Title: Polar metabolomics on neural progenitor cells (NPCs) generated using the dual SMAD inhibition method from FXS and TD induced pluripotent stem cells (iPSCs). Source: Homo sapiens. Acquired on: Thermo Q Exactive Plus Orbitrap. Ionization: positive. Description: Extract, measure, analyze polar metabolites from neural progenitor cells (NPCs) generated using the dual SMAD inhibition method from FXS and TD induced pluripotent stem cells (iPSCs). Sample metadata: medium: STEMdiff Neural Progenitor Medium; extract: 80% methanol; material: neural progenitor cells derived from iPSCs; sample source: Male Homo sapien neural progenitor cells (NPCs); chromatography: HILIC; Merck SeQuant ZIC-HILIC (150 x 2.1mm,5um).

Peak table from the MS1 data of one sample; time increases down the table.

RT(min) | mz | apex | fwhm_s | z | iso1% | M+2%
4.30 | 162.076 | 8.5e4 | 16 | - | - | -
4.30 | 200.201 | 8.4e4 | 94 | - | - | -
4.30 | 138.128 | 7.2e4 | 13 | - | - | -
4.30 | 165.077 | 6.8e4 | 33 | - | - | -
4.30 | 678.293 | 6.5e4 | 11 | - | - | -
4.30 | 82.066 | 6.2e4 | 14 | - | - | -
4.30 | 117.074 | 5.6e4 | 10 | - | - | -
4.30 | 164.115 | 5.0e4 | 26 | - | - | -
4.33 | 74.061 | 5.4e5 | 7 | - | - | -
4.33 | 180.102 | 1.1e5 | 121 | - | - | -
4.33 | 72.045 | 1.1e5 | 23 | - | - | -
4.33 | 284.295 | 1.0e5 | 142 | - | - | -
4.33 | 789.620 | 6.1e4 | 10 | - | - | -
4.35 | 111.056 | 2.8e5 | 188 | - | - | -
4.35 | 228.232 | 2.4e5 | 187 | - | - | -
4.35 | 676.294 | 2.3e5 | 24 | - | - | -
4.35 | 159.149 | 1.5e5 | 14 | - | - | -
4.35 | 145.134 | 1.2e5 | 38 | - | - | -
4.35 | 139.087 | 1.1e5 | 156 | - | - | -
4.35 | 515.413 | 1.1e5 | 140 | - | - | -
4.35 | 677.200 | 9.6e4 | 10 | - | - | -
4.35 | 400.244 | 9.5e4 | 81 | - | - | -
4.35 | 343.189 | 8.7e4 | 31 | - | - | -
4.37 | 251.069 | 5.6e5 | 23 | - | - | -
4.37 | 134.118 | 5.2e5 | 17 | - | - | -
4.37 | 441.226 | 4.3e5 | 13 | - | - | -
4.37 | 447.214 | 1.9e5 | 16 | - | - | -
4.37 | 159.157 | 1.8e5 | 20 | - | - | -
4.37 | 124.076 | 1.4e5 | 33 | - | - | -
4.37 | 237.164 | 1.3e5 | 98 | - | - | -
4.37 | 94.046 | 9.9e4 | 16 | - | - | -
4.37 | 277.180 | 8.7e4 | 28 | - | - | -
4.37 | 377.229 | 6.2e4 | 18 | - | - | -
4.40 | 220.151 | 4.5e5 | 9 | - | - | -
4.40 | 116.034 | 1.4e5 | 21 | - | - | -
4.40 | 220.224 | 1.2e5 | 17 | - | - | -
4.40 | 365.207 | 7.3e4 | 60 | - | - | -
4.40 | 271.319 | 6.0e4 | 13 | - | - | -
4.42 | 357.170 | 3.1e5 | 11 | - | - | -
4.42 | 176.038 | 2.1e5 | 23 | - | - | -
4.42 | 244.103 | 1.6e5 | 21 | - | - | -
4.42 | 129.066 | 1.0e5 | 76 | - | - | -
4.42 | 213.123 | 9.1e4 | 33 | - | - | -
4.42 | 151.087 | 8.1e4 | 20 | - | - | -
4.42 | 155.107 | 7.7e4 | 18 | - | - | -
4.42 | 456.091 | 6.9e4 | 14 | - | - | -
4.42 | 123.081 | 6.3e4 | 14 | - | - | -
4.42 | 232.076 | 6.0e4 | 21 | - | - | -
4.42 | 83.049 | 5.6e4 | 31 | - | - | -
4.45 | 221.115 | 6.1e5 | 17 | - | - | -
4.45 | 143.154 | 2.7e5 | 20 | - | - | -
4.45 | 98.023 | 2.1e5 | 21 | - | - | -
4.45 | 228.103 | 1.7e5 | 11 | - | - | -
4.45 | 488.186 | 1.5e5 | 11 | - | - | -
4.45 | 72.045 | 1.4e5 | 10 | - | - | -
4.45 | 160.097 | 1.4e5 | 19 | - | - | -
4.45 | 137.059 | 1.2e5 | 14 | - | - | -
4.45 | 160.043 | 1.1e5 | 54 | - | - | -
4.45 | 283.113 | 8.7e4 | 14 | - | - | -
4.45 | 204.123 | 8.7e4 | 23 | - | - | -
4.47 | 277.199 | 4.4e5 | 194 | - | - | -
4.47 | 245.118 | 3.5e5 | 18 | - | - | -
4.47 | 172.116 | 3.2e5 | 187 | - | - | -
4.47 | 323.095 | 2.6e5 | 18 | - | - | -
4.47 | 218.540 | 1.7e5 | 20 | - | - | -
4.47 | 221.714 | 1.6e5 | 20 | - | - | -
4.47 | 120.102 | 7.8e4 | 11 | - | - | -
4.47 | 175.090 | 7.6e4 | 30 | - | - | -
4.47 | 291.172 | 7.5e4 | 14 | - | - | -
4.47 | 485.191 | 7.5e4 | 11 | - | - | -
4.47 | 469.196 | 6.6e4 | 9 | - | - | -
4.47 | 146.154 | 4.3e4 | 20 | - | - | -
4.49 | 346.073 | 3.3e5 | 14 | - | - | -
4.49 | 369.149 | 2.8e5 | 19 | - | - | -
4.49 | 461.211 | 1.9e5 | 17 | - | - | -
4.49 | 132.089 | 1.3e5 | 162 | - | - | -
4.49 | 138.055 | 1.1e5 | 16 | - | - | -
4.49 | 345.077 | 1.0e5 | 14 | - | - | -
4.49 | 284.331 | 1.0e5 | 130 | - | - | -
4.49 | 265.176 | 9.4e4 | 17 | - | - | -
4.49 | 112.076 | 8.6e4 | 59 | - | - | -
4.49 | 225.196 | 7.6e4 | 56 | - | - | -
4.49 | 205.086 | 5.8e4 | 17 | - | - | -
4.49 | 150.027 | 5.3e4 | 54 | - | - | -
4.49 | 129.055 | 5.2e4 | 14 | - | - | -
4.49 | 153.091 | 4.1e4 | 11 | - | - | -
4.52 | 220.103 | 4.6e5 | 13 | - | - | -
4.52 | 220.136 | 1.8e5 | 13 | - | - | -
4.52 | 227.085 | 1.4e5 | 16 | - | - | -
4.52 | 128.082 | 8.0e4 | 61 | - | - | -
4.52 | 182.056 | 7.0e4 | 13 | - | - | -
4.52 | 243.186 | 6.7e4 | 9 | - | - | -
4.52 | 102.067 | 6.7e4 | 54 | - | - | -
4.54 | 335.174 | 1.7e5 | 10 | - | - | -
4.54 | 174.112 | 1.7e5 | 20 | - | - | -
4.54 | 220.097 | 1.0e5 | 21 | - | - | -
4.54 | 110.060 | 9.4e4 | 169 | - | - | -
4.54 | 95.086 | 9.1e4 | 54 | - | - | -
4.54 | 368.425 | 8.4e4 | 40 | - | - | -
4.54 | 280.055 | 6.8e4 | 14 | - | - | -
4.54 | 153.102 | 6.8e4 | 26 | - | - | -
4.54 | 305.157 | 5.7e4 | 9 | - | - | -
4.54 | 299.350 | 5.5e4 | 11 | - | - | -
4.54 | 152.057 | 4.9e4 | 10 | - | - | -
4.54 | 139.098 | 4.1e4 | 16 | - | - | -
4.56 | 163.112 | 4.1e5 | 194 | - | - | -
4.56 | 178.053 | 3.5e5 | 20 | - | - | -
4.56 | 264.082 | 3.4e5 | 17 | - | - | -
4.56 | 193.122 | 1.9e5 | 183 | - | - | -
4.56 | 267.077 | 1.7e5 | 21 | - | - | -
4.56 | 315.272 | 1.3e5 | 180 | - | - | -
4.56 | 180.138 | 1.3e5 | 68 | - | - | -
4.56 | 259.190 | 7.5e4 | 56 | - | - | -
4.56 | 275.075 | 6.3e4 | 9 | - | - | -
4.56 | 233.079 | 6.1e4 | 11 | - | - | -
4.56 | 117.066 | 5.8e4 | 16 | - | - | -
4.56 | 304.074 | 5.8e4 | 9 | - | - | -
4.56 | 209.154 | 4.6e4 | 29 | - | - | -
4.59 | 132.066 | 6.6e5 | 26 | - | - | -
4.59 | 166.072 | 4.2e5 | 20 | - | - | -
4.59 | 533.443 | 8.6e4 | 26 | - | - | -
4.59 | 307.267 | 5.6e4 | 17 | - | - | -
4.59 | 138.128 | 5.5e4 | 7 | - | - | -
4.59 | 424.050 | 5.4e4 | 10 | - | - | -
4.59 | 234.149 | 4.9e4 | 10 | - | - | -
4.61 | 237.090 | 4.8e5 | 21 | - | - | -
4.61 | 560.471 | 8.3e4 | 60 | - | - | -
4.61 | 126.103 | 7.7e4 | 20 | - | - | -
4.61 | 139.050 | 7.1e4 | 60 | - | - | -
4.61 | 162.998 | 5.7e4 | 19 | - | - | -
4.61 | 93.041 | 5.6e4 | 50 | - | - | -
4.61 | 193.108 | 5.6e4 | 9 | - | - | -
4.64 | 96.056 | 6.7e4 | 13 | - | - | -
4.64 | 136.048 | 6.5e4 | 10 | - | - | -
4.64 | 448.290 | 5.8e4 | 16 | - | - | -
4.64 | 115.050 | 5.1e4 | 10 | - | - | -
4.64 | 142.159 | 5.0e4 | 44 | - | - | -
4.66 | 258.170 | 7.1e4 | 13 | - | - | -
4.66 | 400.887 | 6.7e4 | 41 | - | - | -
4.66 | 345.087 | 5.9e4 | 7 | - | - | -
4.66 | 147.076 | 5.6e4 | 17 | - | - | -
4.66 | 185.154 | 5.3e4 | 31 | - | - | -
4.66 | 164.115 | 5.1e4 | 9 | - | - | -
4.66 | 106.087 | 4.9e4 | 10 | - | - | -
4.68 | 176.029 | 9.0e4 | 20 | - | - | -
4.68 | 234.982 | 4.8e4 | 7 | - | - | -
4.71 | 306.264 | 2.6e5 | 24 | - | - | -
4.71 | 188.092 | 8.2e4 | 51 | - | - | -
4.71 | 131.082 | 6.5e4 | 23 | - | - | -
4.71 | 326.146 | 6.1e4 | 16 | - | - | -
4.71 | 327.078 | 4.7e4 | 11 | - | - | -
4.73 | 86.061 | 4.9e5 | 20 | - | - | -
4.73 | 192.087 | 1.5e5 | 20 | - | - | -
4.73 | 200.092 | 1.4e5 | 21 | - | - | -
4.73 | 142.086 | 1.3e5 | 64 | - | - | -
4.73 | 215.139 | 1.3e5 | 37 | - | - | -
4.73 | 120.076 | 1.0e5 | 14 | - | - | -
4.73 | 352.248 | 5.7e4 | 37 | - | - | -
4.75 | 131.049 | 4.6e5 | 7 | - | - | -
4.75 | 146.081 | 2.8e5 | 54 | - | - | -
4.75 | 182.081 | 1.2e5 | 13 | - | - | -
4.75 | 167.107 | 7.7e4 | 163 | - | - | -
4.75 | 136.076 | 7.5e4 | 36 | - | - | -
4.75 | 215.103 | 7.1e4 | 41 | - | - | -
4.75 | 269.074 | 7.1e4 | 16 | - | - | -
4.75 | 270.109 | 5.5e4 | 19 | - | - | -
4.75 | 117.074 | 5.4e4 | 37 | - | - | -
4.75 | 222.149 | 5.0e4 | 24 | - | - | -
4.75 | 135.067 | 4.3e4 | 9 | - | - | -
4.78 | 250.051 | 4.3e5 | 34 | - | - | -
4.78 | 190.086 | 3.4e5 | 13 | - | - | -
4.78 | 217.118 | 8.8e4 | 7 | - | - | -
4.78 | 212.106 | 8.6e4 | 10 | - | - | -
4.78 | 155.107 | 7.1e4 | 39 | - | - | -
4.78 | 218.103 | 6.8e4 | 14 | - | - | -
4.78 | 148.097 | 6.7e4 | 59 | - | - | -
4.78 | 192.069 | 6.5e4 | 13 | - | - | -
4.80 | 149.060 | 6.2e5 | 14 | 1 | 11 | -
4.80 | 107.049 | 5.5e5 | 20 | - | - | -
4.80 | 91.055 | 3.4e5 | 19 | - | - | -
4.80 | 387.194 | 2.9e5 | 13 | - | - | -
4.80 | 241.155 | 2.6e5 | 27 | - | - | -
4.80 | 193.095 | 2.4e5 | 19 | - | - | -
4.80 | 207.113 | 2.2e5 | 14 | - | - | -
4.80 | 403.232 | 2.1e5 | 47 | - | - | -
4.80 | 156.065 | 2.1e5 | 16 | - | - | -
4.80 | 146.118 | 1.6e5 | 17 | - | - | -
4.80 | 298.115 | 1.5e5 | 13 | - | - | -
4.80 | 276.126 | 1.4e5 | 27 | - | - | -
4.80 | 214.099 | 1.1e5 | 100 | - | - | -
4.80 | 387.271 | 8.9e4 | 20 | - | - | -
4.80 | 229.155 | 7.9e4 | 21 | - | - | -
4.80 | 176.092 | 7.4e4 | 13 | - | - | -
4.80 | 119.073 | 7.1e4 | 11 | - | - | -
4.80 | 404.218 | 6.8e4 | 7 | - | - | -
4.80 | 187.108 | 6.7e4 | 41 | - | - | -
4.80 | 255.145 | 6.4e4 | 17 | - | - | -
4.80 | 121.065 | 5.9e4 | 19 | - | - | -
4.80 | 680.480 | 5.9e4 | 13 | - | - | -
4.80 | 116.062 | 5.8e4 | 50 | - | - | -
